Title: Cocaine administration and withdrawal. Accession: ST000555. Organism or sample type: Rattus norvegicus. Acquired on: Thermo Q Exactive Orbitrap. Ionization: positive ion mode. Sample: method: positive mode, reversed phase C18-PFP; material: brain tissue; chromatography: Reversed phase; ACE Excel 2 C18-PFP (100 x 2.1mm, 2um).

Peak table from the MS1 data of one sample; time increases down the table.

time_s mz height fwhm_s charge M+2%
80 749.0 4.1e4 2 - -
80 749.7 3.6e4 1 1 -
80 955.8 3.5e4 2 - -
81 488.1 1.5e5 2 - -
81 371.0 1.5e5 2 1 -
81 533.8 8.2e4 2 1 -
81 425.7 7.0e4 2 1 19
81 607.5 5.5e4 2 1 -
81 261.3 4.9e4 2 - -
81 370.4 4.6e4 2 - -
81 548.7 4.0e4 2 1 -
81 269.2 1.3e5 2 1 -
82 326.1 1.5e5 2 1 -
82 206.2 5.8e4 2 - -
82 349.0 4.7e4 4 1 -
82 278.2 8.2e4 2 - -
82 364.0 7.5e4 5 - -
82 400.0 5.7e4 3 - -
82 205.2 4.5e4 12 - -
82 203.1 3.7e4 2 - -
82 361.2 1.5e5 2 1 -
82 255.4 6.9e4 3 1 -
82 220.9 6.9e4 3 - -
82 127.2 6.1e4 19 - -
82 201.2 4.9e4 13 - -
82 168.2 4.8e4 9 - -
82 184.2 3.3e4 9 - -
83 174.2 1.4e5 2 - -
83 510.1 5.5e4 2 1 -
83 209.9 5.1e4 3 - -
83 439.5 3.4e4 2 - -
83 180.2 8.4e4 8 - -
83 96.1 5.7e4 2 - -
83 141.2 3.8e4 14 - -
83 293.8 3.5e4 2 - -
83 418.3 3.4e4 3 - -
84 150.9 1.4e5 2 - -
84 383.1 9.9e4 2 1 -
84 103.2 5.8e4 29 - -
84 353.5 5.5e4 3 - -
84 101.2 5.1e4 2 - -
84 408.0 4.0e4 3 - -
84 322.7 3.6e4 2 - -
84 331.0 1.1e5 2 - -
84 218.1 5.5e4 2 - -
84 311.1 4.9e4 3 - -
84 226.2 4.4e4 2 - -
84 485.9 9.9e4 2 1 -
84 357.2 4.0e4 2 1 -
84 159.2 3.7e4 19 - -
84 100.2 3.7e4 18 - -
84 287.2 3.6e4 2 - -
85 164.1 1.6e5 2 - -
85 259.1 8.6e4 2 - -
85 397.0 4.0e4 2 - -
85 221.2 3.7e4 5 - -
86 208.1 5.4e4 2 - -
86 360.0 4.8e4 2 - -
86 343.0 3.7e4 2 - -
86 175.2 1.2e5 2 - -
86 288.9 4.4e4 5 - -
86 117.3 4.3e4 4 - -
86 219.2 3.9e4 2 - -
86 211.2 3.7e4 2 - -
87 423.8 1.1e5 2 1 4
87 247.2 3.8e4 5 - -
87 176.2 3.6e4 3 - -
87 671.1 6.5e4 2 1 -
88 341.7 9.4e4 2 - -
88 424.0 8.0e4 3 1 6
88 293.8 5.0e4 4 - -
88 503.1 4.1e4 2 1 29
88 446.2 3.5e4 2 - -
88 700.0 9.6e4 2 1 22
88 275.3 6.4e4 3 - -
88 657.8 3.8e4 1 1 -
88 540.1 3.5e4 2 1 -
88 406.7 1.5e5 2 - -
88 96.3 1.3e5 2 - -
88 248.7 4.8e4 2 - -
88 237.2 4.7e4 2 - -
88 511.7 3.5e4 2 - -
89 389.9 5.9e4 2 - -
89 105.2 4.7e4 4 - -
89 288.3 4.1e4 2 - -
89 235.2 3.8e4 2 - -
89 391.1 3.3e4 3 1 -
90 439.9 6.2e4 3 - -
90 414.5 4.2e4 2 - -
90 186.1 4.1e4 2 - -
90 566.9 7.3e4 2 - -
90 152.2 6.2e4 1 - -
90 431.2 5.2e4 3 1 -
90 412.9 3.5e4 3 - -
90 279.0 1.5e5 2 1 -
90 698.8 1.5e5 1 - -
90 96.0 5.7e4 2 - -
90 804.7 5.5e4 1 - -
90 966.2 5.4e4 2 - -
90 176.2 4.0e4 2 - -
91 138.2 1.0e5 2 - -
91 417.4 3.8e4 2 - -
91 194.9 9.9e4 3 - -
91 561.9 7.7e4 1 - -
91 300.0 3.4e4 4 - -
92 96.2 9.0e4 4 - -
92 192.1 8.5e4 2 - -
92 191.3 4.4e4 4 - -
92 620.5 3.6e4 2 - -
92 375.2 8.8e4 2 1 -
92 438.1 4.5e4 3 - -
93 379.9 1.1e5 2 1 -
93 248.8 8.5e4 3 - -
93 510.1 6.8e4 2 1 -
93 397.2 6.7e4 2 - -
93 541.6 5.5e4 1 - -
93 257.2 3.9e4 3 - -
93 549.3 3.7e4 3 - -
93 586.1 7.1e4 2 - -
93 255.6 5.8e4 2 - -
93 275.3 4.9e4 3 - -
94 540.5 5.7e4 3 - -
94 277.0 4.5e4 3 - -
94 405.5 9.6e4 2 1 -
94 146.2 6.4e4 19 - -
94 540.1 4.9e4 2 - -
94 203.1 4.6e4 2 - -
94 253.1 4.6e4 2 - -
94 140.2 4.6e4 2 - -
94 205.2 4.0e4 4 - -
95 318.1 3.8e4 2 - -
95 310.2 3.7e4 5 - -
95 117.3 3.7e4 5 - -
95 468.1 3.2e4 4 - -
95 271.1 6.7e4 1 - -
95 261.3 4.6e4 3 - -
95 127.2 6.0e4 11 - -
95 237.1 5.5e4 2 - -
95 404.2 3.8e4 3 - -
96 485.5 4.5e4 1 1 18
96 361.3 1.3e5 2 1 -
96 504.5 1.1e5 3 1 -
96 489.9 1.1e5 2 1 8
96 503.8 5.1e4 2 - -
96 211.3 4.9e4 2 - -
96 243.3 4.6e4 2 - -
96 585.6 4.4e4 2 - -
96 721.4 3.4e4 2 - -
96 190.2 3.3e4 3 - -
97 586.4 5.9e4 2 - -
97 226.2 4.0e4 2 - -
97 148.1 5.4e4 19 - -
97 378.1 3.6e4 3 - -
98 221.2 5.1e4 4 - -
98 259.2 5.7e4 5 - -
98 402.2 3.9e4 4 - -
98 287.4 3.7e4 4 - -
98 224.1 3.4e4 23 - -
98 577.7 3.3e4 2 - -
99 401.8 6.2e4 2 - -
99 569.1 4.6e4 2 1 -
99 268.4 4.5e4 2 - -
99 455.3 4.1e4 2 - -
99 228.1 3.3e4 2 - -
99 253.2 5.9e4 2 - -
99 427.3 4.8e4 2 1 -
99 234.1 3.9e4 5 - -
99 339.2 3.5e4 3 - -
99 456.0 1.2e5 2 1 -
99 162.1 7.7e4 12 - -
99 264.1 5.2e4 4 - -
99 339.3 3.5e4 2 - -
100 311.1 5.3e4 2 - -
100 144.2 6.1e4 3 - -
100 189.1 4.7e4 4 - -
101 293.1 6.3e4 2 - -
101 239.2 3.7e4 6 - -
101 319.3 8.7e4 5 - -
101 479.5 4.6e4 2 1 -
101 298.1 4.3e4 2 - -
101 359.9 4.3e4 2 - -
101 95.5 3.3e4 9 - -
101 412.0 6.6e4 2 - -
102 179.2 1.2e5 2 - -
103 404.2 5.9e4 3 - -
103 423.2 3.9e4 2 - -
103 374.2 3.4e4 2 - -
103 217.1 9.6e4 2 - -
103 131.2 5.5e4 17 - -
103 398.2 3.8e4 2 1 -
104 366.1 9.4e4 3 1 21
104 413.1 9.0e4 2 - -
104 100.2 7.6e4 3 - -
104 414.0 4.2e4 3 - -
104 150.1 7.0e4 2 - -
104 241.2 3.9e4 3 - -
105 243.3 1.2e5 2 - -
105 505.6 9.5e4 2 1 -
105 352.9 8.2e4 2 1 -
105 416.2 7.5e4 2 - -
105 192.2 7.0e4 2 - -
105 485.3 4.9e4 2 1 -
105 456.8 6.4e4 2 - -
105 269.0 3.8e4 2 - -
105 165.0 3.5e4 19 - -
106 520.0 6.2e4 2 1 -
106 346.1 5.0e4 10 - -
106 281.2 3.4e4 2 - -
106 282.9 1.3e5 2 1 -
106 301.1 8.0e4 2 - -
106 161.2 3.8e4 19 - -
107 216.1 1.2e5 2 - -
107 305.5 5.9e4 3 - -
107 201.1 6.9e4 3 - -
108 250.2 1.1e5 2 - -
108 220.1 4.9e4 5 - -
108 243.0 4.5e4 2 - -
108 228.2 3.9e4 2 - -
108 184.1 3.9e4 6 - -
108 455.2 3.3e4 2 1 -
108 221.2 3.3e4 6 - -
110 457.9 4.1e4 6 1 -
110 505.9 1.1e5 2 - -
110 257.1 1.0e5 2 - -
110 379.6 5.9e4 2 - -
110 185.2 5.8e4 7 - -
110 384.8 5.2e4 2 - -
110 204.1 4.0e4 6 - -
110 251.2 1.1e5 2 1 -
110 385.0 5.9e4 2 1 -
111 453.1 3.5e4 3 1 -
111 218.1 6.4e4 3 - -
111 95.6 4.8e4 4 - -
111 381.1 4.7e4 2 - -
111 760.7 3.3e4 3 - -
111 377.2 3.3e4 3 - -
112 318.0 7.6e4 2 - -
112 452.2 7.0e4 2 - -
112 128.3 1.2e5 2 - -
112 346.1 1.1e5 2 - -
112 423.4 4.2e4 2 - -
112 295.3 3.3e4 4 - -
112 172.3 1.2e5 2 - -
112 144.3 7.0e4 3 - -
112 171.2 5.0e4 5 - -
112 259.1 3.3e4 3 - -
113 338.3 1.6e5 2 - -
113 243.3 9.6e4 2 1 -
113 411.9 4.3e4 2 - -
113 485.5 3.7e4 3 - -
113 189.0 3.2e4 2 - -
113 282.9 6.1e4 2 - -
113 333.2 4.8e4 3 - -
113 264.3 3.9e4 2 - -
114 309.9 1.0e5 2 1 20
114 296.8 7.4e4 2 - -
114 277.1 6.5e4 2 - -
114 226.0 5.0e4 3 - -
114 363.6 4.3e4 2 - -
114 416.0 4.2e4 3 - -
114 299.3 4.1e4 2 - -
114 333.9 3.9e4 3 - -
114 149.1 3.5e4 40 - -
114 488.4 3.5e4 2 - -
114 907.3 3.4e4 3 - -
114 651.2 3.3e4 2 1 -
114 225.2 9.9e4 3 - -
114 362.1 7.7e4 2 - -
114 406.4 3.6e4 4 - -
115 225.1 9.3e4 3 - -
115 96.1 8.4e4 5 - -
115 246.2 5.7e4 3 - -
115 450.4 4.0e4 4 - -
115 682.0 3.2e4 4 - -
115 404.2 1.1e5 4 1 -
115 251.3 6.6e4 3 - -
115 221.2 4.7e4 4 - -
115 524.8 4.6e4 3 1 -
115 260.1 3.9e4 2 - -
115 217.1 3.9e4 19 - -
116 203.2 1.1e5 2 - -
116 398.2 4.0e4 4 1 -
116 204.2 3.7e4 8 - -
116 550.3 3.3e4 3 - -
116 418.1 1.2e5 2 1 -
116 607.0 7.7e4 2 - -
116 364.7 6.5e4 2 - -
116 310.2 3.5e4 2 - -
117 352.1 8.6e4 7 1 -
117 856.2 4.3e4 2 1 -
117 257.1 1.1e5 2 1 -
117 462.5 6.1e4 2 - -
117 384.8 5.5e4 2 - -
118 536.1 7.9e4 4 - -
118 503.8 5.2e4 4 1 -
118 362.3 4.7e4 2 - -
118 542.4 3.7e4 2 - -
118 382.2 4.3e4 2 - -
119 343.2 1.3e5 2 - -
119 195.1 8.5e4 8 - -
119 212.1 6.4e4 6 - -
119 501.3 5.6e4 3 1 -
119 223.2 5.5e4 4 - -
119 514.0 5.1e4 2 1 25
119 449.2 3.3e4 2 - -
119 189.2 9.7e4 2 - -
119 500.9 5.5e4 6 - -
119 298.2 3.7e4 3 - -
119 351.4 3.6e4 2 - -
119 681.9 3.3e4 2 - -
120 402.5 6.6e4 3 - -
120 133.1 1.3e5 2 - -
120 150.1 1.1e5 2 - -
120 490.3 5.8e4 2 - -
120 219.1 4.6e4 2 - -
120 246.2 4.1e4 2 - -
120 434.5 6.7e4 3 1 -
120 445.7 5.6e4 3 - -
120 234.1 3.5e4 6 - -
121 524.8 3.6e4 2 - -
121 532.3 3.3e4 2 1 -
121 594.1 1.5e5 3 1 11
121 562.8 6.2e4 3 - -
121 404.2 3.9e4 3 - -
121 260.2 3.7e4 2 - -
122 451.6 1.0e5 3 - -
122 242.2 6.2e4 2 1 -
122 674.0 4.3e4 2 - -
122 319.1 4.3e4 2 - -
122 350.9 4.0e4 2 - -
122 437.5 3.5e4 3 - -
122 601.6 9.2e4 2 - -
122 602.5 9.2e4 2 1 -
122 492.1 5.4e4 4 1 -
122 336.6 3.8e4 2 - -
122 361.4 3.7e4 4 - -
122 238.2 4.7e4 2 - -
123 519.9 1.2e5 2 1 15
123 382.1 8.4e4 2 - -
123 478.5 7.2e4 2 1 -
123 536.9 5.1e4 2 - -
123 563.4 4.4e4 2 - -
123 378.9 1.5e5 2 - -
123 749.1 9.2e4 2 - -
123 475.0 6.6e4 3 1 25
123 740.7 5.6e4 2 - -
123 373.3 5.3e4 2 - -
123 184.2 5.3e4 3 - -
123 576.8 4.2e4 3 - -
123 469.0 3.6e4 5 1 -
123 738.8 3.5e4 2 - -
124 714.2 8.9e4 3 - -
124 868.3 8.1e4 2 - -
124 380.2 7.9e4 2 - -
124 374.1 6.8e4 3 - -
124 488.9 6.6e4 2 1 -
124 768.1 6.1e4 3 1 -
124 630.2 4.1e4 3 - -
124 447.0 4.1e4 3 - -
124 767.4 4.0e4 2 - -
124 513.8 3.9e4 3 - -
124 374.4 1.5e5 3 - -
124 316.2 1.5e5 4 - -
124 203.2 6.6e4 2 - -
124 698.8 6.4e4 3 1 -
124 257.1 6.3e4 3 - -
124 341.4 5.2e4 2 - -
124 442.7 5.1e4 2 1 -
124 511.5 4.5e4 3 - -
124 757.0 3.7e4 2 1 -
124 405.1 3.5e4 2 - -
124 756.3 3.5e4 3 - -
125 578.3 1.3e5 2 1 -
125 316.3 1.0e5 3 - -
125 381.2 4.8e4 3 - -
125 201.1 4.6e4 10 - -
125 545.3 4.0e4 3 - -
125 330.4 3.7e4 3 - -
125 232.2 1.2e5 2 - -
125 665.9 9.0e4 2 1 -
125 233.2 5.9e4 2 - -
125 666.6 5.4e4 3 - -
125 351.3 4.9e4 3 - -
125 263.9 4.6e4 2 - -
125 187.0 4.4e4 12 - -
125 231.1 4.4e4 2 - -
125 230.1 3.7e4 2 - -
125 212.1 1.0e5 2 - -
125 209.2 9.3e4 13 - -
125 210.2 9.0e4 2 - -
125 229.1 4.9e4 2 - -
125 228.3 4.1e4 4 - -
125 211.2 3.7e4 4 - -
126 598.1 5.4e4 2 1 -
126 293.2 5.4e4 2 1 -
126 551.1 1.0e5 2 1 -
126 429.2 4.0e4 2 - -
127 438.9 1.4e5 2 - -
127 713.7 5.0e4 2 - -
127 746.6 3.4e4 2 - -
